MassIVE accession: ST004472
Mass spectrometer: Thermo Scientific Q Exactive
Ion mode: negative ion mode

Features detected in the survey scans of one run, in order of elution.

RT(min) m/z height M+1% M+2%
15.24 721.958 1.2e5 - -
15.24 927.466 1.1e5 104 -
15.24 141.058 1.1e5 - -
15.24 340.989 6.8e4 - -
15.25 141.041 3.5e5 - -
15.25 658.975 3.3e5 - -
15.25 238.993 2.2e5 - -
15.25 141.048 2.2e5 - -
15.25 803.961 2.1e5 - -
15.25 140.987 1.9e5 - -
15.25 140.798 1.8e5 - -
15.25 149.055 1.6e5 - -
15.25 534.993 1.3e5 - -
15.25 754.973 1.3e5 - -
15.25 412.991 1.2e5 - -
15.25 554.489 1.2e5 - -
15.25 676.991 1.2e5 - -
15.25 627.018 1.2e5 - -
15.26 116.071 4.4e5 - -
15.26 553.987 4.3e5 - -
15.26 111.020 2.6e5 - -
15.26 740.978 1.9e5 - -
15.26 224.999 1.8e5 - -
15.26 688.973 1.8e5 - -
15.26 141.235 1.6e5 - -
15.26 672.970 1.1e5 - -
15.26 595.490 1.1e5 - -
15.26 198.975 1.0e5 - -
15.26 141.055 8.5e4 - -
15.27 140.965 3.9e5 - -
15.27 545.971 3.3e5 56 -
15.27 504.970 2.0e5 - -
15.27 802.952 1.8e5 - -
15.27 606.969 1.6e5 - -
15.27 576.972 1.4e5 - -
15.27 590.966 1.3e5 - -
15.27 720.949 1.0e5 - -
15.28 390.000 4.3e5 - -
15.28 330.999 1.0e5 - -
15.28 447.034 9.4e4 - -
15.28 125.993 4.6e4 - -
15.29 225.994 4.3e5 - -
15.29 307.997 2.9e5 - -
15.29 180.931 1.3e5 - -
15.29 639.955 1.2e5 - -
15.29 442.992 1.2e5 - -
15.29 365.031 1.2e5 - -
15.29 98.975 1.2e5 - -
15.29 117.001 1.0e5 - -
15.29 155.064 9.7e4 - -
15.29 494.969 9.2e4 - -
15.29 508.963 8.4e4 - -
15.29 142.966 8.1e4 - -
15.29 554.005 7.7e4 - -
15.29 130.060 7.6e4 - -
15.29 168.066 7.3e4 - -
15.29 140.977 6.9e4 - -
15.29 389.005 4.1e4 - -
15.30 201.020 3.0e5 - -
15.30 197.048 3.0e5 - -
15.30 598.953 2.8e5 - -
15.30 141.042 2.1e5 - -
15.30 265.074 1.9e5 - -
15.30 360.989 1.9e5 - -
15.30 141.048 1.7e5 - -
15.30 186.038 1.3e5 - -
15.30 375.178 1.2e5 - -
15.30 185.076 1.2e5 - -
15.30 215.014 1.1e5 - -
15.30 87.045 9.6e4 - -
15.30 267.090 9.3e4 - -
15.30 248.996 7.8e4 - -
15.30 135.050 6.5e4 - -
15.30 141.177 6.5e4 - -
15.30 203.032 6.4e4 - -
15.31 236.065 3.4e5 - -
15.31 180.037 3.1e5 - -
15.31 115.040 2.3e5 - -
15.31 118.051 1.7e5 - -
15.31 352.212 1.5e5 - -
15.31 137.027 1.4e5 - -
15.31 101.006 1.2e5 - -
15.31 104.035 1.2e5 - -
15.31 647.971 1.1e5 - -
15.31 92.034 8.7e4 - -
15.31 318.068 8.3e4 - -
15.31 557.952 7.7e4 - -
15.31 426.960 6.6e4 - -
15.31 123.048 6.2e4 - -
15.31 245.097 6.2e4 - -
15.32 140.997 3.6e5 - -
15.32 166.983 3.5e5 - -
15.32 140.999 2.3e5 - -
15.32 141.966 2.0e5 - -
15.32 386.786 1.5e5 - -
15.32 180.932 1.0e5 - -
15.32 227.004 9.9e4 - -
15.32 239.039 7.6e4 - -
15.32 93.046 6.7e4 - -
15.32 556.943 6.6e4 - -
15.32 262.877 6.5e4 - -
15.32 263.149 6.5e4 - -
15.32 197.993 5.1e4 - -
15.32 346.010 4.5e4 - -
15.32 136.051 4.4e4 - -
15.32 166.993 4.4e4 - -
15.33 196.994 4.2e5 - -
15.33 89.024 3.2e5 - -
15.33 260.998 2.3e5 - -
15.33 283.028 2.2e5 - -
15.33 516.950 2.0e5 - -
15.33 434.948 1.9e5 - -
15.33 235.181 1.2e5 - -
15.33 638.946 1.2e5 - -
15.33 183.013 1.1e5 - -
15.33 233.154 6.9e4 - -
15.33 622.915 6.1e4 - -
15.33 483.965 5.9e4 - -
15.33 344.958 5.7e4 - -
15.33 347.989 5.3e4 - -
15.33 141.082 5.0e4 - -
15.34 224.165 3.8e5 - -
15.34 140.992 2.3e5 - -
15.34 156.998 1.1e5 - -
15.34 118.041 1.1e5 - -
15.34 338.998 9.0e4 - -
15.34 200.023 6.4e4 - -
15.34 257.015 6.2e4 - -
15.34 138.987 5.7e4 - -
15.34 300.009 5.1e4 - -
15.35 158.988 8.9e4 - -
15.35 154.940 5.4e4 - -
15.35 136.052 4.5e4 - -
15.36 149.944 1.6e5 - -
15.36 242.994 1.4e5 - -
15.36 142.012 9.3e4 - -
15.36 278.986 7.0e4 - -
15.36 533.985 4.2e4 - -
15.36 129.975 4.2e4 - -
15.37 147.946 3.7e5 - -
15.37 103.956 1.2e5 - -
15.37 244.993 7.6e4 - -
15.37 105.955 5.8e4 - -
15.37 283.023 4.8e4 - -
15.37 113.035 4.1e4 - -
15.38 278.000 1.3e5 - -
15.38 313.930 1.0e5 - -
15.38 98.975 9.2e4 - -
15.38 293.999 6.4e4 - -
15.38 392.937 6.3e4 - -
15.38 355.977 5.2e4 - -
15.38 101.010 5.2e4 - -
15.38 320.047 4.5e4 - -
15.39 148.969 1.1e5 - -
15.39 106.041 9.9e4 - -
15.39 162.939 5.5e4 - -
15.39 225.168 5.5e4 - -
15.39 232.924 5.4e4 - -
15.39 173.957 5.1e4 - -
15.39 164.978 4.1e4 - -
15.39 100.009 1.9e5 - -
15.39 147.962 4.8e4 - -
15.40 101.981 3.2e5 - -
15.40 141.037 1.4e5 - -
15.40 104.035 1.2e5 - -
15.40 99.037 1.1e5 - -
15.40 122.024 4.6e4 - -
15.40 248.071 4.4e4 - -
15.41 299.006 3.7e5 - -
15.41 89.024 3.2e5 - -
15.41 352.945 2.1e5 - -
15.41 258.986 1.7e5 - -
15.41 189.013 4.4e4 - -
15.42 76.970 1.8e5 - -
15.42 117.928 1.7e5 - -
15.42 270.942 1.7e5 - -
15.42 115.920 9.9e4 - -
15.42 239.039 9.6e4 - -
15.42 171.957 8.3e4 - -
15.42 119.976 5.7e4 - -
15.42 137.024 5.2e4 - -
15.43 127.897 2.3e5 - -
15.43 99.926 1.4e5 - -
15.43 135.971 9.7e4 - -
15.43 132.923 8.0e4 - -
15.43 313.171 6.9e4 - -
15.43 262.955 6.5e4 - -
15.43 178.972 6.2e4 - -
15.43 103.022 5.0e4 - -
15.44 235.953 1.7e5 - -
15.44 96.976 1.4e5 - -
15.44 160.935 9.9e4 - -
15.44 227.086 9.4e4 - -
15.44 173.957 6.4e4 - -
15.45 118.927 6.2e4 - -
15.45 148.906 4.8e4 - -
15.45 237.952 4.4e4 - -
15.46 99.038 5.9e4 - -
15.47 159.939 1.0e5 - -
15.47 140.992 8.4e4 - -
15.47 188.939 8.0e4 - -
15.47 126.859 6.6e4 - -
15.47 142.012 4.9e4 - -
15.48 310.935 8.1e4 - -
15.48 205.867 6.9e4 - -
15.48 176.044 5.4e4 - -
15.49 283.264 8.5e4 - -
15.50 203.868 6.8e4 - -
15.51 111.020 2.2e5 - -
15.51 85.999 1.6e5 - -
15.52 255.233 1.8e5 - -
15.52 104.035 8.5e4 - -
15.52 114.975 4.1e4 - -
15.54 96.009 4.5e4 - -
15.54 74.023 4.3e4 - -
15.55 135.045 8.6e4 - -
15.56 174.992 3.5e5 - -
15.56 111.020 2.1e5 - -
15.56 256.995 1.2e5 - -
15.56 186.103 1.1e5 - -
15.56 144.975 8.8e4 - -
15.56 98.975 6.6e4 - -
15.57 134.973 6.2e4 - -
15.58 367.046 4.4e4 - -
15.58 130.060 4.1e4 - -
15.59 162.960 9.9e4 - -
15.59 104.035 8.7e4 - -
15.59 126.860 4.7e4 - -
15.60 100.985 1.3e5 - -
15.60 376.906 4.1e4 - -
15.61 254.961 5.5e4 - -
15.62 127.897 2.6e5 - -
15.62 114.019 4.9e4 - -
15.63 104.035 9.4e4 - -
15.63 188.905 6.1e4 - -
15.64 155.065 6.2e4 - -
15.65 105.955 4.5e4 - -
15.67 142.074 5.9e4 - -
15.67 223.126 4.9e4 - -
15.67 147.022 5.1e4 - -
15.70 76.970 1.9e5 - -
15.70 145.970 6.6e4 - -
15.73 155.065 6.7e4 - -
15.74 135.045 7.5e4 - -
15.74 228.931 6.8e4 - -
15.76 365.051 1.2e5 - -
15.76 141.036 6.4e4 - -
15.77 141.072 1.0e5 - -
15.81 104.035 7.3e4 - -
15.82 143.991 2.7e5 - -
15.82 155.065 7.1e4 - -
15.83 156.998 1.1e5 - -
15.83 147.022 6.1e4 - -
15.90 135.045 8.6e4 - -
15.90 131.035 6.1e4 - -
15.90 146.909 4.3e4 - -
15.90 154.940 4.3e4 - -
15.91 211.882 5.8e4 - -
15.92 294.903 5.5e4 - -
15.93 141.004 7.1e4 - -
15.96 271.998 1.1e5 - -
15.98 270.003 3.1e5 - -
15.98 281.107 5.5e4 - -
16.01 155.065 6.1e4 - -
16.03 141.069 3.7e5 - -
16.03 104.035 6.9e4 - -
16.03 263.097 4.6e4 - -
16.08 217.835 1.8e5 - -
16.09 141.029 5.8e4 - -
16.11 215.837 3.8e5 - -
16.12 141.070 4.1e5 5 -
16.12 147.023 5.5e4 - -
16.14 96.960 7.0e4 - -
16.17 147.022 5.0e4 - -
16.19 135.895 4.4e4 - -
16.20 155.065 5.8e4 - -
16.21 134.894 4.5e5 - -
16.21 135.045 7.5e4 - -
16.21 192.911 5.3e4 - -
16.22 140.963 3.4e5 - -
16.23 195.905 1.6e5 10 -
16.23 136.891 1.3e5 - -
16.23 272.883 1.1e5 - -
16.24 236.952 3.5e5 - -
16.24 98.972 1.2e5 - -
16.24 313.931 9.1e4 - -
16.24 314.930 4.3e4 - -
16.27 155.065 5.9e4 - -
16.28 239.016 4.3e5 - -
16.31 140.963 2.9e5 - -
16.31 241.012 4.1e4 - -
16.33 141.071 2.2e5 - -
16.33 104.035 6.4e4 - -
16.36 239.039 1.3e5 - -
16.36 155.065 7.0e4 - -
16.40 147.029 4.1e4 - -
16.42 155.065 7.3e4 - -
16.49 141.070 1.8e5 - -
16.50 141.070 1.9e5 - -
16.52 140.963 1.9e5 - -
16.54 155.065 6.3e4 - -
16.63 125.900 3.2e5 - -
16.63 156.998 1.0e5 - -
16.68 192.911 4.4e4 - -
16.70 104.035 5.2e4 - -
16.73 272.883 9.1e4 - -
16.75 148.970 4.4e4 - -
16.78 104.035 4.5e4 - -
16.80 140.964 1.6e5 - -
16.80 154.940 4.8e4 - -
16.80 260.975 4.3e4 - -
16.84 155.062 5.0e4 - -
16.86 140.963 1.4e5 - -
16.95 140.964 1.3e5 - -
16.97 141.070 1.3e5 - -
16.97 147.022 4.2e4 - -
16.98 95.010 4.1e4 - -
17.03 140.963 1.3e5 - -
17.03 94.951 4.2e4 - -
17.04 154.940 5.5e4 - -
17.04 391.908 4.0e4 - -
17.05 141.071 9.5e4 - -
17.08 76.970 2.0e5 - -
17.10 146.908 5.3e4 - -
17.14 173.957 6.8e4 - -
17.17 313.931 4.3e5 - -
17.25 154.940 5.6e4 - -
17.26 173.031 1.0e5 - -
17.27 173.957 8.8e4 19 -
17.28 232.924 5.9e4 - -
17.29 141.070 1.1e5 - -
17.29 146.908 4.9e4 - -
17.29 95.010 4.6e4 - -
17.31 131.035 6.1e4 - -
17.32 248.071 4.3e4 - -
17.34 255.107 2.7e5 9 -
17.34 155.063 5.8e4 - -
17.35 173.176 1.2e5 - -
17.35 195.086 7.1e4 - -
17.35 258.081 6.1e4 - -
17.37 155.065 8.3e4 - -
17.38 145.042 1.9e5 - -
17.38 140.963 1.0e5 - -
17.38 236.100 6.2e4 - -
17.40 196.994 2.8e5 - -
17.40 145.153 2.3e5 - -
17.40 217.057 9.4e4 - -
17.40 369.197 5.5e4 - -
17.41 174.101 1.4e5 - -
17.41 347.216 5.5e4 - -
17.44 319.063 1.1e5 - -
17.44 230.075 1.0e5 - -
17.44 341.191 7.2e4 19 -
17.45 227.101 3.2e5 - -
17.45 156.077 2.3e5 - -
17.45 287.109 4.6e4 - -
17.45 185.090 4.2e4 - -
17.46 173.957 8.6e4 - -
17.46 147.102 7.1e4 - -
17.48 173.177 1.0e5 - -
17.48 95.010 4.2e4 - -
17.50 173.031 1.2e5 - -
17.50 140.963 1.0e5 - -
17.50 154.940 6.4e4 - -
17.50 303.087 6.2e4 - -
17.50 94.951 4.7e4 - -
17.53 146.095 1.3e5 - -
17.53 145.042 5.2e4 - -
17.54 145.153 2.3e5 7 -
17.54 241.086 1.4e5 - -
17.54 141.070 9.5e4 - -
17.54 293.063 6.0e4 - -
17.54 398.123 4.8e4 - -
17.55 320.047 1.3e5 - -
17.55 271.081 6.7e4 - -
17.57 146.908 4.6e4 - -
17.61 145.154 1.9e5 - -
17.61 141.070 8.7e4 - -
17.62 76.970 2.3e5 - -
17.62 147.029 4.6e4 - -
17.64 145.042 2.0e5 - -
17.64 173.031 9.1e4 - -
17.64 94.951 4.6e4 - -
17.69 140.963 9.2e4 - -
17.69 154.940 6.2e4 - -
17.73 140.964 4.9e4 - -
17.75 265.057 6.5e4 - -
17.78 145.153 1.2e5 - -
17.78 141.070 8.1e4 - -
17.79 96.939 4.6e4 - -
17.80 173.031 5.4e4 - -
17.82 95.010 4.4e4 - -
17.83 155.063 5.5e4 - -
17.83 173.176 5.4e4 - -
17.85 145.042 9.9e4 - -
17.96 355.977 9.5e4 19 11
17.98 279.000 6.6e4 - -
17.99 279.997 4.7e4 - -
18.03 140.963 7.6e4 - -
18.03 154.940 5.8e4 - -
